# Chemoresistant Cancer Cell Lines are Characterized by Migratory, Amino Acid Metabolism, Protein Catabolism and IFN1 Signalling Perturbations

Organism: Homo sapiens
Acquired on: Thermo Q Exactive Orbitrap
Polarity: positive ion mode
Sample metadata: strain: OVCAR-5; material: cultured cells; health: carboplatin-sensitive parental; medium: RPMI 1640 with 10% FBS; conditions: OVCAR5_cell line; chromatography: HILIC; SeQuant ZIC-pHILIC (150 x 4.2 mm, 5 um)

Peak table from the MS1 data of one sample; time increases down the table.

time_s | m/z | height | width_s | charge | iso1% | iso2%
279 | 252.144 | 3.1e6 | 3 | - | - | -
279 | 212.149 | 2.3e6 | 5 | - | - | -
279 | 183.138 | 2.1e6 | 4 | - | - | -
279 | 229.155 | 1.8e6 | 4 | - | - | -
279 | 239.138 | 1.5e6 | 5 | - | - | -
279 | 226.106 | 1.5e6 | 4 | - | - | -
279 | 186.112 | 1.4e6 | 14 | - | - | -
279 | 243.134 | 1.3e6 | 4 | - | - | -
279 | 169.086 | 1.3e6 | 5 | - | - | -
279 | 241.141 | 1.2e6 | 4 | - | - | -
279 | 183.102 | 1.1e6 | 5 | - | - | -
279 | 185.117 | 9.3e5 | 11 | - | - | -
279 | 228.123 | 9.2e5 | 4 | - | - | -
279 | 91.054 | 8.8e5 | 7 | - | - | -
279 | 581.967 | 8.7e5 | 4 | - | - | -
279 | 188.092 | 7.6e5 | 4 | - | - | -
279 | 274.274 | 7.6e5 | 54 | - | - | -
279 | 579.969 | 7.4e5 | 15 | - | - | -
280 | 425.138 | 2.1e6 | 4 | - | - | -
280 | 209.165 | 1.3e6 | 7 | - | - | -
280 | 514.249 | 5.8e5 | 4 | - | - | -
280 | 394.189 | 5.7e5 | 6 | - | - | -
282 | 144.958 | 8.9e5 | 5 | - | - | -
282 | 783.569 | 8.7e5 | 87 | - | - | -
282 | 711.573 | 8.6e5 | 8 | - | - | -
282 | 91.054 | 6.6e5 | 7 | - | - | -
282 | 754.536 | 5.6e5 | 11 | - | - | -
284 | 188.128 | 9.8e5 | 15 | - | - | -
284 | 144.973 | 1.9e6 | 37 | - | - | -
284 | 158.081 | 6.1e5 | 37 | - | - | -
284 | 621.986 | 5.6e5 | 12 | - | - | -
285 | 462.349 | 3.4e6 | 13 | 2 | 52 | -
285 | 191.093 | 5.8e5 | 6 | - | - | -
285 | 619.987 | 5.7e5 | 11 | - | - | -
286 | 382.301 | 7.8e5 | 26 | - | - | -
286 | 170.117 | 6.4e5 | 16 | - | - | -
287 | 236.074 | 9.5e5 | 21 | - | - | -
288 | 142.086 | 6.2e5 | 37 | - | - | -
289 | 353.266 | 2.4e6 | 23 | 1 | 26 | -
289 | 87.400 | 1.8e6 | 20 | - | - | -
289 | 147.000 | 1.8e6 | 4 | - | - | -
289 | 144.967 | 1.6e6 | 8 | - | - | -
290 | 481.212 | 1.9e6 | 11 | - | - | -
290 | 178.086 | 1.3e6 | 80 | - | - | -
290 | 146.968 | 1.2e6 | 36 | - | - | -
290 | 87.511 | 8.7e5 | 18 | - | - | -
290 | 586.536 | 7.7e5 | 25 | - | - | -
291 | 196.097 | 1.0e6 | 13 | - | - | -
291 | 184.061 | 5.7e5 | 34 | - | - | -
292 | 221.194 | 1.1e6 | 22 | - | - | -
292 | 156.138 | 5.9e5 | 32 | - | - | -
294 | 353.116 | 7.2e5 | 10 | - | - | -
294 | 233.875 | 5.7e5 | 8 | - | - | -
295 | 144.962 | 3.2e6 | 13 | - | - | -
295 | 349.766 | 2.8e6 | 22 | - | - | -
295 | 395.215 | 2.4e6 | 19 | 1 | 28 | -
295 | 137.071 | 1.9e6 | 47 | - | - | -
295 | 355.222 | 1.6e6 | 20 | - | - | -
295 | 146.959 | 1.5e6 | 12 | - | - | -
295 | 190.053 | 1.4e6 | 24 | - | - | -
295 | 160.097 | 7.4e5 | 36 | - | - | -
296 | 435.155 | 8.1e5 | 16 | - | - | -
297 | 615.403 | 1.7e6 | 24 | - | - | -
297 | 418.291 | 1.0e6 | 21 | - | - | -
297 | 173.128 | 6.9e5 | 25 | - | - | -
297 | 787.677 | 6.0e5 | 5 | - | - | -
298 | 141.114 | 3.0e6 | 73 | - | - | -
298 | 145.005 | 2.5e6 | 11 | - | - | -
298 | 147.003 | 1.1e6 | 11 | - | - | -
298 | 172.116 | 8.1e5 | 36 | - | - | -
298 | 467.197 | 5.8e5 | 10 | - | - | -
299 | 348.773 | 1.3e6 | 28 | - | - | -
299 | 615.576 | 5.8e5 | 8 | - | - | -
300 | 780.550 | 7.6e5 | 24 | - | - | -
300 | 121.958 | 6.1e5 | 22 | - | - | -
301 | 114.087 | 5.9e5 | 21 | - | - | -
302 | 132.102 | 1.9e6 | 88 | - | - | -
302 | 144.934 | 1.3e6 | 24 | - | - | -
302 | 389.812 | 9.6e5 | 39 | - | - | -
302 | 616.407 | 7.6e5 | 22 | - | - | -
302 | 150.112 | 6.5e5 | 42 | - | - | -
302 | 642.603 | 5.9e5 | 27 | - | - | -
303 | 224.128 | 1.0e6 | 63 | - | - | -
303 | 250.051 | 9.6e5 | 38 | - | - | -
303 | 376.241 | 6.0e5 | 5 | - | - | -
304 | 436.234 | 1.2e6 | 24 | - | - | -
304 | 156.077 | 8.3e5 | 65 | - | - | -
304 | 162.058 | 2.4e6 | 25 | - | - | -
304 | 147.000 | 8.8e5 | 5 | - | - | -
305 | 112.087 | 2.8e6 | 85 | - | - | -
305 | 145.001 | 1.9e6 | 6 | - | - | -
306 | 186.124 | 1.2e6 | 24 | - | - | -
306 | 267.145 | 7.6e5 | 34 | - | - | -
306 | 144.103 | 6.8e5 | 19 | - | - | -
307 | 132.965 | 1.2e6 | 46 | - | - | -
307 | 769.589 | 6.4e5 | 19 | - | - | -
308 | 144.963 | 2.6e6 | 6 | - | - | -
308 | 136.076 | 1.2e6 | 39 | - | - | -
308 | 162.984 | 1.0e6 | 38 | - | - | -
308 | 95.060 | 1.0e6 | 34 | - | - | -
309 | 164.982 | 7.5e5 | 45 | - | - | -
310 | 276.728 | 7.1e5 | 12 | - | - | -
313 | 87.400 | 1.0e6 | 8 | - | - | -
313 | 235.080 | 7.2e5 | 21 | - | - | -
314 | 249.185 | 6.0e5 | 50 | - | - | -
314 | 119.090 | 5.8e5 | 44 | - | - | -
314 | 144.959 | 2.5e6 | 3 | - | - | -
314 | 147.000 | 1.9e6 | 5 | - | - | -
314 | 145.029 | 1.6e6 | 12 | - | - | -
314 | 146.957 | 1.1e6 | 7 | - | - | -
314 | 106.086 | 9.4e5 | 51 | - | - | -
314 | 233.955 | 7.7e5 | 4 | - | - | -
316 | 131.962 | 8.0e5 | 28 | - | - | -
316 | 147.028 | 6.6e5 | 39 | - | - | -
316 | 146.933 | 6.4e5 | 46 | - | - | -
317 | 146.964 | 9.8e5 | 10 | - | - | -
317 | 208.063 | 6.1e5 | 22 | - | - | -
318 | 144.967 | 2.3e6 | 28 | - | - | -
318 | 210.899 | 1.2e6 | 56 | - | - | -
318 | 796.620 | 7.8e5 | 22 | - | - | -
318 | 114.087 | 6.5e5 | 17 | - | - | -
319 | 642.603 | 6.8e5 | 7 | - | - | -
319 | 138.066 | 6.4e5 | 17 | - | - | -
319 | 704.520 | 5.6e5 | 5 | - | - | -
320 | 146.990 | 3.1e6 | 24 | - | - | -
320 | 123.964 | 2.3e6 | 72 | - | - | -
320 | 215.035 | 1.7e6 | 45 | - | - | -
320 | 333.811 | 1.1e6 | 26 | - | - | -
320 | 217.033 | 1.0e6 | 34 | - | - | -
321 | 300.290 | 3.3e6 | 88 | - | - | -
321 | 242.881 | 2.6e6 | 25 | - | - | -
321 | 146.996 | 1.5e6 | 10 | - | - | -
321 | 144.958 | 1.4e6 | 13 | - | - | -
321 | 246.876 | 1.2e6 | 21 | - | - | -
321 | 212.897 | 1.1e6 | 72 | - | - | -
321 | 87.400 | 1.0e6 | 9 | - | - | -
321 | 151.861 | 8.9e5 | 88 | - | - | -
321 | 279.159 | 8.8e5 | 15 | - | - | -
322 | 144.963 | 3.5e6 | 8 | - | - | -
322 | 144.998 | 3.3e6 | 20 | - | - | -
322 | 144.936 | 1.7e6 | 50 | - | - | -
322 | 146.961 | 1.5e6 | 8 | - | - | -
322 | 422.744 | 1.0e6 | 32 | - | - | -
324 | 146.992 | 2.5e6 | 68 | - | - | -
324 | 147.977 | 2.3e6 | 59 | - | - | -
324 | 233.939 | 1.0e6 | 20 | - | - | -
324 | 146.934 | 8.2e5 | 38 | - | - | -
324 | 281.095 | 6.2e5 | 15 | - | - | -
324 | 233.876 | 6.0e5 | 5 | - | - | -
324 | 128.953 | 6.0e5 | 9 | - | - | -
325 | 331.813 | 7.4e5 | 85 | - | - | -
325 | 401.341 | 5.6e5 | 7 | - | - | -
325 | 288.290 | 5.8e5 | 7 | - | - | -
326 | 147.026 | 7.6e5 | 26 | - | - | -
326 | 513.675 | 7.0e5 | 39 | - | - | -
327 | 240.794 | 7.4e5 | 44 | - | - | -
329 | 244.879 | 3.1e6 | 23 | - | - | -
329 | 176.074 | 2.7e6 | 9 | - | - | -
329 | 471.376 | 2.0e6 | 13 | - | - | -
329 | 145.027 | 1.6e6 | 78 | - | - | -
329 | 336.180 | 8.3e5 | 23 | - | - | -
329 | 697.540 | 7.6e5 | 15 | - | - | -
329 | 263.081 | 6.6e5 | 40 | - | - | -
330 | 146.968 | 1.5e6 | 13 | - | - | -
330 | 244.201 | 1.2e6 | 11 | - | - | -
331 | 335.809 | 8.6e5 | 37 | - | - | -
331 | 341.764 | 7.0e5 | 26 | - | - | -
331 | 158.117 | 6.3e5 | 5 | - | - | -
331 | 249.185 | 5.7e5 | 45 | - | - | -
332 | 327.847 | 3.0e6 | 116 | - | - | -
332 | 204.123 | 2.5e6 | 8 | - | - | -
332 | 196.884 | 1.9e6 | 101 | - | - | -
332 | 256.175 | 8.7e5 | 6 | - | - | -
332 | 239.149 | 7.8e5 | 5 | - | - | -
332 | 184.061 | 7.8e5 | 9 | - | - | -
332 | 236.185 | 7.6e5 | 6 | - | - | -
332 | 204.069 | 7.1e5 | 5 | - | - | -
332 | 461.685 | 5.8e5 | 14 | - | - | -
333 | 146.985 | 3.5e6 | 67 | - | - | -
333 | 146.933 | 7.2e5 | 50 | - | - | -
333 | 161.080 | 6.9e5 | 20 | - | - | -
334 | 196.097 | 9.3e5 | 16 | - | - | -
334 | 301.293 | 9.0e5 | 65 | - | - | -
334 | 217.107 | 6.4e5 | 13 | - | - | -
334 | 222.079 | 5.9e5 | 8 | - | - | -
335 | 190.054 | 2.8e6 | 7 | - | - | -
335 | 229.182 | 2.7e6 | 9 | - | - | -
335 | 456.125 | 2.2e6 | 11 | - | - | -
335 | 91.054 | 1.7e6 | 6 | - | - | -
335 | 212.149 | 1.3e6 | 6 | - | - | -
335 | 239.139 | 1.1e6 | 8 | - | - | -
335 | 642.604 | 6.4e5 | 29 | - | - | -
335 | 192.102 | 5.6e5 | 23 | - | - | -
335 | 348.773 | 9.5e5 | 15 | - | - | -
335 | 233.960 | 6.6e5 | 9 | - | - | -
335 | 121.958 | 6.0e5 | 13 | - | - | -
336 | 115.095 | 1.7e6 | 57 | - | - | -
336 | 160.097 | 1.2e6 | 14 | - | - | -
336 | 267.145 | 8.7e5 | 23 | - | - | -
337 | 147.003 | 1.8e6 | 13 | - | - | -
337 | 255.988 | 1.1e6 | 12 | - | - | -
337 | 282.279 | 9.6e5 | 58 | - | - | -
337 | 173.128 | 7.7e5 | 11 | - | - | -
337 | 235.959 | 6.8e5 | 9 | - | - | -
337 | 206.084 | 6.8e5 | 15 | - | - | -
338 | 186.124 | 9.1e5 | 17 | - | - | -
338 | 263.081 | 6.1e5 | 10 | - | - | -
339 | 151.097 | 2.7e6 | 29 | - | - | -
339 | 228.179 | 2.1e6 | 14 | - | - | -
339 | 295.017 | 1.8e6 | 12 | - | - | -
339 | 144.066 | 1.7e6 | 13 | - | - | -
339 | 246.243 | 1.4e6 | 26 | - | - | -
339 | 349.264 | 1.4e6 | 5 | - | - | -
339 | 211.108 | 1.4e6 | 20 | - | - | -
339 | 130.159 | 1.0e6 | 59 | - | - | -
339 | 190.107 | 1.0e6 | 13 | - | - | -
339 | 172.116 | 7.2e5 | 18 | - | - | -
339 | 235.080 | 7.1e5 | 19 | - | - | -
339 | 164.982 | 5.6e5 | 20 | - | - | -
340 | 253.990 | 2.2e6 | 13 | - | - | -
340 | 238.915 | 1.7e6 | 100 | - | - | -
340 | 146.960 | 1.7e6 | 15 | - | - | -
340 | 298.274 | 1.3e6 | 55 | - | - | -
340 | 168.123 | 1.3e6 | 24 | - | - | -
340 | 150.058 | 8.4e5 | 6 | - | - | -
340 | 297.015 | 8.0e5 | 18 | - | - | -
340 | 175.080 | 6.8e5 | 28 | - | - | -
340 | 362.017 | 6.4e5 | 17 | - | - | -
340 | 174.022 | 6.4e5 | 13 | - | - | -
341 | 463.681 | 5.9e5 | 6 | - | - | -
342 | 180.066 | 2.4e6 | 14 | - | - | -
342 | 104.071 | 1.8e6 | 66 | - | - | -
342 | 424.741 | 9.0e5 | 16 | - | - | -
342 | 130.086 | 8.7e5 | 37 | - | - | -
342 | 233.875 | 8.3e5 | 11 | - | - | -
342 | 235.873 | 7.7e5 | 15 | - | - | -
343 | 247.173 | 1.7e6 | 42 | - | - | -
343 | 360.018 | 1.2e6 | 21 | - | - | -
343 | 192.138 | 1.1e6 | 102 | - | - | -
343 | 509.185 | 8.5e5 | 27 | - | - | -
343 | 147.027 | 6.7e5 | 69 | - | - | -
344 | 355.063 | 1.7e6 | 56 | - | - | -
344 | 236.073 | 5.8e5 | 15 | - | - | -
345 | 176.038 | 2.7e6 | 21 | - | - | -
345 | 114.055 | 1.2e6 | 22 | - | - | -
345 | 136.062 | 1.3e6 | 28 | - | - | -
345 | 233.939 | 9.3e5 | 5 | - | - | -
345 | 128.953 | 9.0e5 | 17 | - | - | -
346 | 615.403 | 1.4e6 | 20 | 1 | 52 | -
346 | 298.079 | 5.9e5 | 23 | - | - | -
346 | 129.958 | 5.8e5 | 9 | - | - | -
348 | 144.967 | 1.7e6 | 15 | - | - | -
348 | 146.965 | 8.2e5 | 15 | - | - | -
348 | 208.064 | 7.7e5 | 25 | - | - | -
349 | 375.098 | 8.2e5 | 46 | - | - | -
350 | 775.640 | 9.3e5 | 15 | - | - | -
351 | 511.677 | 7.7e5 | 32 | - | - | -
354 | 145.001 | 1.8e6 | 5 | - | - | -
354 | 354.119 | 8.2e5 | 33 | - | - | -
355 | 87.399 | 6.1e5 | 7 | - | - | -
356 | 242.792 | 8.8e5 | 38 | - | - | -
357 | 419.773 | 1.1e6 | 80 | - | - | -
357 | 326.829 | 6.9e5 | 13 | - | - | -
360 | 496.339 | 7.1e5 | 12 | - | - | -
360 | 326.823 | 6.2e5 | 26 | - | - | -
361 | 376.342 | 5.8e5 | 13 | - | - | -
362 | 374.749 | 1.5e6 | 86 | - | - | -
362 | 144.938 | 1.4e6 | 52 | - | - | -
363 | 704.577 | 7.7e5 | 5 | - | - | -
363 | 235.873 | 5.9e5 | 6 | - | - | -
363 | 522.356 | 5.6e5 | 15 | - | - | -
364 | 146.992 | 1.6e6 | 46 | - | - | -
365 | 144.973 | 2.0e6 | 5 | - | - | -
365 | 144.935 | 8.7e5 | 43 | - | - | -
366 | 513.675 | 6.6e5 | 45 | - | - | -
366 | 233.875 | 6.2e5 | 24 | - | - | -
367 | 124.059 | 7.6e5 | 23 | - | - | -
367 | 149.133 | 6.9e5 | 12 | - | - | -
369 | 167.143 | 1.7e6 | 13 | - | - | -
369 | 190.053 | 6.7e5 | 5 | - | - | -
370 | 87.400 | 6.3e5 | 9 | - | - | -
371 | 186.124 | 6.3e5 | 5 | - | - | -
372 | 414.781 | 3.3e6 | 104 | - | - | -
372 | 331.724 | 6.4e5 | 33 | - | - | -
374 | 153.859 | 1.0e6 | 5 | - | - | -
375 | 145.030 | 1.1e6 | 28 | - | - | -
375 | 244.790 | 6.1e5 | 15 | - | - | -
376 | 145.001 | 2.0e6 | 18 | - | - | -
376 | 144.967 | 1.7e6 | 7 | - | - | -
376 | 147.000 | 9.5e5 | 20 | - | - | -
376 | 285.816 | 2.6e6 | 101 | - | - | -
376 | 203.164 | 1.8e6 | 43 | - | - | -
376 | 168.123 | 9.1e5 | 18 | - | - | -
379 | 145.005 | 1.5e6 | 23 | - | - | -
381 | 220.191 | 3.2e6 | 18 | - | - | -
381 | 146.968 | 1.1e6 | 37 | - | - | -
381 | 586.485 | 7.6e5 | 35 | - | - | -
381 | 324.806 | 6.0e5 | 6 | - | - | -
381 | 225.146 | 5.7e5 | 6 | - | - | -
382 | 185.154 | 3.1e6 | 18 | - | - | -
382 | 190.090 | 1.0e6 | 42 | - | - | -
382 | 769.508 | 5.6e5 | 9 | - | - | -
383 | 144.973 | 1.7e6 | 34 | - | - | -
383 | 146.957 | 8.7e5 | 8 | - | - | -
387 | 412.783 | 2.3e6 | 71 | - | - | -
387 | 144.967 | 1.3e6 | 16 | - | - | -
387 | 241.155 | 6.1e5 | 20 | - | - | -
387 | 287.815 | 6.0e5 | 15 | - | - | -
388 | 501.715 | 8.5e5 | 47 | - | - | -
390 | 310.130 | 1.1e6 | 40 | - | - | -
390 | 331.724 | 5.8e5 | 20 | - | - | -
393 | 276.196 | 2.1e6 | 57 | - | - | -
393 | 459.686 | 6.5e5 | 27 | - | - | -
394 | 383.217 | 1.6e6 | 61 | - | - | -
395 | 313.176 | 5.8e5 | 8 | - | - | -
396 | 288.253 | 2.1e6 | 44 | - | - | -
396 | 503.714 | 1.8e6 | 55 | - | - | -
396 | 232.191 | 8.9e5 | 26 | - | - | -
396 | 168.069 | 8.4e5 | 14 | - | - | -
396 | 511.677 | 6.7e5 | 14 | - | - | -
397 | 595.640 | 3.5e6 | 55 | - | - | -
397 | 589.645 | 2.1e6 | 45 | - | - | -
397 | 400.244 | 1.8e6 | 62 | - | - | -
399 | 508.706 | 1.5e6 | 38 | - | - | -
400 | 372.750 | 2.6e6 | 82 | - | - | -
400 | 370.753 | 1.4e6 | 66 | - | - | -
400 | 260.222 | 5.6e5 | 41 | - | - | -
403 | 145.003 | 1.9e6 | 18 | - | - | -
403 | 461.684 | 1.0e6 | 30 | - | - | -
403 | 596.642 | 5.7e5 | 13 | - | - | -
404 | 597.638 | 1.4e6 | 49 | - | - | -
404 | 336.180 | 1.0e6 | 15 | - | - | -
405 | 682.573 | 2.7e6 | 41 | - | - | -
405 | 257.149 | 1.9e6 | 35 | - | - | -
405 | 604.196 | 5.9e5 | 6 | - | - | -
405 | 223.096 | 5.6e5 | 20 | - | - | -
405 | 463.682 | 1.0e6 | 58 | - | - | -
405 | 244.190 | 9.1e5 | 23 | - | - | -
406 | 771.506 | 1.3e6 | 32 | - | - | -
406 | 277.229 | 8.8e5 | 15 | - | - | -
406 | 813.682 | 6.4e5 | 13 | - | - | -
407 | 522.359 | 6.8e5 | 19 | - | - | -
407 | 144.937 | 6.7e5 | 18 | - | - | -
407 | 470.335 | 6.2e5 | 5 | - | - | -
408 | 684.572 | 1.9e6 | 38 | - | - | -
408 | 616.345 | 1.3e6 | 19 | - | - | -
408 | 331.202 | 5.7e5 | 15 | - | - | -
409 | 680.572 | 2.3e6 | 38 | - | - | -
410 | 862.436 | 7.1e5 | 11 | - | - | -
411 | 599.319 | 1.6e6 | 15 | 1 | 41 | -
412 | 784.060 | 8.6e5 | 7 | - | - | -
412 | 592.645 | 7.9e5 | 27 | - | - | -
413 | 773.504 | 1.5e6 | 35 | - | - | -
413 | 769.507 | 1.0e6 | 30 | - | - | -
414 | 331.254 | 1.3e6 | 25 | 2 | 43 | -
415 | 313.176 | 8.0e5 | 9 | - | - | -
415 | 351.250 | 2.7e6 | 10 | 2 | 55 | -
415 | 276.728 | 1.6e6 | 23 | - | - | -
415 | 496.339 | 9.4e5 | 15 | - | - | -
415 | 606.197 | 5.6e5 | 6 | - | - | -
416 | 227.677 | 1.9e6 | 6 | - | - | -
416 | 195.123 | 1.8e6 | 24 | - | - | -
416 | 461.857 | 1.8e6 | 11 | 2 | 57 | -
416 | 113.335 | 1.1e6 | 12 | - | - | -
416 | 482.360 | 8.8e5 | 25 | - | - | -
416 | 775.500 | 8.8e5 | 33 | - | - | -
417 | 100.112 | 2.0e6 | 8 | - | - | -
417 | 421.055 | 1.7e6 | 5 | - | - | -
417 | 330.124 | 1.7e6 | 4 | - | - | -
417 | 498.401 | 1.4e6 | 12 | - | - | -
417 | 509.987 | 1.3e6 | 6 | - | - | -
417 | 144.967 | 1.1e6 | 12 | - | - | -
417 | 235.925 | 1.0e6 | 7 | - | - | -
417 | 356.279 | 9.1e5 | 11 | - | - | -
417 | 693.130 | 8.6e5 | 11 | - | - | -
417 | 860.437 | 6.9e5 | 26 | - | - | -
417 | 85.064 | 6.0e5 | 13 | - | - | -
418 | 272.233 | 2.5e6 | 6 | - | - | -
418 | 316.285 | 1.5e6 | 6 | - | - | -
418 | 419.056 | 1.4e6 | 7 | - | - | -
418 | 232.191 | 8.1e5 | 12 | - | - | -
419 | 168.123 | 3.4e6 | 6 | - | - | -
419 | 209.165 | 2.6e6 | 8 | - | - | -
419 | 267.145 | 1.4e6 | 6 | - | - | -
419 | 173.128 | 8.4e5 | 4 | - | - | -
420 | 161.071 | 1.6e6 | 4 | - | - | -
420 | 155.118 | 1.1e6 | 5 | - | - | -
420 | 92.058 | 7.3e5 | 28 | - | - | -
421 | 130.086 | 2.8e6 | 5 | - | - | -
421 | 239.139 | 2.7e6 | 5 | - | - | -
421 | 393.261 | 2.5e6 | 3 | - | - | -
421 | 190.107 | 2.5e6 | 5 | - | - | -
421 | 217.107 | 2.2e6 | 3 | - | - | -
421 | 380.173 | 2.1e6 | 4 | - | - | -
421 | 260.186 | 1.4e6 | 6 | - | - | -
421 | 232.118 | 1.3e6 | 6 | - | - | -
421 | 226.107 | 1.1e6 | 4 | - | - | -
421 | 277.118 | 1.1e6 | 4 | - | - | -
421 | 130.032 | 9.5e5 | 7 | - | - | -
421 | 474.882 | 9.4e5 | 5 | - | - | -
